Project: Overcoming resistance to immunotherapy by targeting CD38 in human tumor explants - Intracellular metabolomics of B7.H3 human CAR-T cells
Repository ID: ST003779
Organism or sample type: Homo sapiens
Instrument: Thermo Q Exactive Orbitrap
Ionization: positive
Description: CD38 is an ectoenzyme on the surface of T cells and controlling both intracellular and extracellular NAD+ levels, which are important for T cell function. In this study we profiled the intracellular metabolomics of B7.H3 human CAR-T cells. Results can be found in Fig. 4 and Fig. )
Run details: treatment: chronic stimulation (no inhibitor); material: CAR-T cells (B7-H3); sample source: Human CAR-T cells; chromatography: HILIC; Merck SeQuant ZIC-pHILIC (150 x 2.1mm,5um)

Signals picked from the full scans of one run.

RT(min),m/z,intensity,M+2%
8.47,328.105,8.4e5,-
8.47,297.098,5.8e5,-
8.47,181.061,5.2e5,-
8.47,325.093,3.8e5,-
8.47,251.096,3.8e5,-
8.47,319.023,3.3e5,-
8.47,331.114,2.7e5,-
8.47,356.100,2.6e5,-
8.47,361.124,2.4e5,-
8.49,326.089,1.2e6,-
8.49,212.104,6.6e5,-
8.49,331.044,6.2e5,-
8.49,290.099,3.6e5,-
8.49,407.023,2.8e5,-
8.49,350.060,2.3e5,-
8.51,403.146,2.3e6,-
8.51,199.072,1.1e6,-
8.51,127.050,8.7e5,-
8.51,226.071,8.3e5,-
8.51,150.066,6.9e5,-
8.51,211.108,6.1e5,-
8.51,179.082,5.7e5,-
8.51,241.082,4.6e5,-
8.51,238.082,4.2e5,-
8.51,495.140,3.9e5,-
8.51,228.134,3.6e5,-
8.51,259.140,3.5e5,-
8.51,284.982,3.4e5,-
8.51,330.130,3.2e5,-
8.51,242.066,2.7e5,-
8.51,174.076,2.3e5,-
8.53,194.103,1.8e6,-
8.53,332.145,1.8e6,-
8.53,166.071,1.4e6,-
8.53,248.077,1.4e6,-
8.53,328.078,1.1e6,-
8.53,176.092,1.0e6,-
8.53,247.140,9.1e5,-
8.53,220.082,8.8e5,-
8.53,190.071,8.4e5,-
8.53,292.114,7.5e5,-
8.53,302.098,7.4e5,-
8.53,112.039,7.0e5,-
8.53,243.098,6.2e5,-
8.53,410.083,6.1e5,-
8.53,189.087,5.8e5,-
8.53,264.108,4.9e5,-
8.53,125.035,4.7e5,-
8.53,260.124,4.7e5,-
8.53,266.087,4.6e5,-
8.53,260.077,4.6e5,-
8.53,242.114,4.3e5,-
8.53,262.092,4.2e5,-
8.53,208.082,4.1e5,-
8.53,166.061,4.1e5,-
8.53,197.092,3.9e5,-
8.53,273.072,3.7e5,-
8.53,403.116,3.5e5,-
8.53,346.088,3.3e5,-
8.53,213.094,3.1e5,-
8.53,166.050,3.1e5,-
8.53,388.105,3.1e5,-
8.53,115.076,3.0e5,-
8.53,266.064,2.9e5,-
8.53,272.088,2.9e5,-
8.53,154.061,2.6e5,-
8.53,297.069,2.6e5,-
8.53,171.040,2.6e5,-
8.55,172.061,2.2e6,-
8.55,191.067,2.0e6,-
8.55,215.066,1.9e6,-
8.55,229.130,1.5e6,-
8.55,357.141,1.3e6,-
8.55,246.108,9.0e5,-
8.55,282.118,8.7e5,-
8.55,261.072,7.0e5,-
8.55,305.098,7.0e5,-
8.55,289.055,6.4e5,-
8.55,200.056,5.7e5,-
8.55,276.071,5.6e5,-
8.55,354.084,5.2e5,-
8.55,346.125,5.1e5,-
8.55,142.050,4.9e5,-
8.55,164.056,4.8e5,-
8.55,421.184,4.4e5,-
8.55,313.176,3.4e5,-
8.55,178.035,3.2e5,-
8.55,195.062,3.2e5,-
8.55,188.056,3.1e5,-
8.55,287.088,3.1e5,-
8.55,348.056,3.0e5,-
8.55,229.118,2.7e5,-
8.55,160.024,2.6e5,-
8.55,309.110,2.6e5,-
8.55,162.040,2.6e5,-
8.55,316.114,2.4e5,-
8.55,182.045,2.3e5,-
8.57,195.077,1.1e6,-
8.57,128.034,7.0e5,-
8.57,278.087,6.9e5,-
8.57,263.000,5.8e5,-
8.57,231.050,4.5e5,-
8.57,303.069,4.1e5,-
8.57,402.068,2.9e5,-
8.57,225.072,2.8e5,-
8.59,166.091,2.4e6,-
8.59,148.061,1.3e6,-
8.59,307.066,9.7e5,-
8.59,235.030,7.3e5,-
8.59,336.022,7.2e5,-
8.59,257.049,5.8e5,-
8.59,341.059,5.4e5,-
8.59,146.045,5.0e5,-
8.59,232.043,4.6e5,-
8.59,338.342,4.3e5,-
8.59,165.095,3.7e5,-
8.59,243.048,3.7e5,-
8.59,201.040,3.4e5,-
8.59,214.032,3.1e5,-
8.59,291.082,3.0e5,-
8.59,288.055,3.0e5,-
8.59,219.050,2.8e5,-
8.59,172.024,2.7e5,-
8.59,342.120,2.6e5,-
8.59,209.077,2.6e5,-
8.59,227.055,2.5e5,-
8.59,155.034,2.4e5,-
8.59,255.061,2.3e5,-
8.61,174.040,1.5e6,-
8.61,304.066,4.9e5,-
8.61,285.072,4.9e5,-
8.61,236.014,4.6e5,-
8.61,294.082,4.1e5,-
8.61,166.084,3.7e5,-
8.61,286.039,3.3e5,-
8.61,298.113,2.4e5,-
8.63,147.040,7.1e5,-
8.63,269.061,6.1e5,-
8.63,322.077,5.7e5,-
8.63,140.034,5.1e5,-
8.63,364.017,4.6e5,-
8.63,110.024,4.4e5,-
8.63,168.113,4.3e5,-
8.63,323.071,3.0e5,-
8.65,212.056,2.4e5,-
8.65,165.093,2.4e5,-
8.65,324.092,2.4e5,-
8.66,263.087,1.8e6,-
8.66,203.055,1.3e6,-
8.66,143.034,1.0e6,-
8.66,162.076,1.0e6,-
8.66,306.082,5.9e5,-
8.66,218.066,5.2e5,-
8.66,189.985,4.3e5,-
8.66,167.092,4.1e5,-
8.66,280.102,3.8e5,-
8.66,221.066,3.6e5,-
8.68,147.029,1.6e6,-
8.68,301.075,7.2e5,-
8.68,238.092,7.2e5,-
8.68,307.026,4.1e5,-
8.68,714.029,2.5e5,-
8.70,125.076,2.0e6,-
8.70,274.092,1.1e6,-
8.70,129.018,5.8e5,-
8.70,236.077,5.0e5,-
8.70,243.061,3.2e5,-
8.70,716.026,3.1e5,-
8.70,352.105,2.3e5,-
8.72,198.098,9.2e5,-
8.72,181.038,5.0e5,-
8.72,718.022,4.2e5,-
8.72,346.113,2.8e5,-
8.72,328.114,2.6e5,-
8.72,85.029,2.3e5,-
8.72,343.006,2.3e5,-
8.74,285.047,2.4e6,-
8.74,393.050,1.7e6,-
8.74,177.044,1.5e6,-
8.74,190.035,7.5e5,-
8.74,662.061,6.2e5,-
8.74,208.045,5.1e5,-
8.74,344.041,4.0e5,-
8.74,380.048,3.6e5,-
8.74,452.045,3.1e5,-
8.74,191.084,2.6e5,-
8.76,342.044,1.7e6,-
8.76,210.061,3.2e5,-
8.78,336.053,2.3e6,-
8.78,179.041,1.5e6,-
8.78,287.044,1.5e6,-
8.78,450.048,1.4e6,-
8.78,605.064,1.2e6,99
8.78,550.063,8.6e5,-
8.78,389.056,8.4e5,-
8.78,656.070,5.8e5,-
8.78,289.041,4.1e5,-
8.78,611.053,3.6e5,-
8.78,79.673,3.0e5,-
8.78,118.050,2.8e5,-
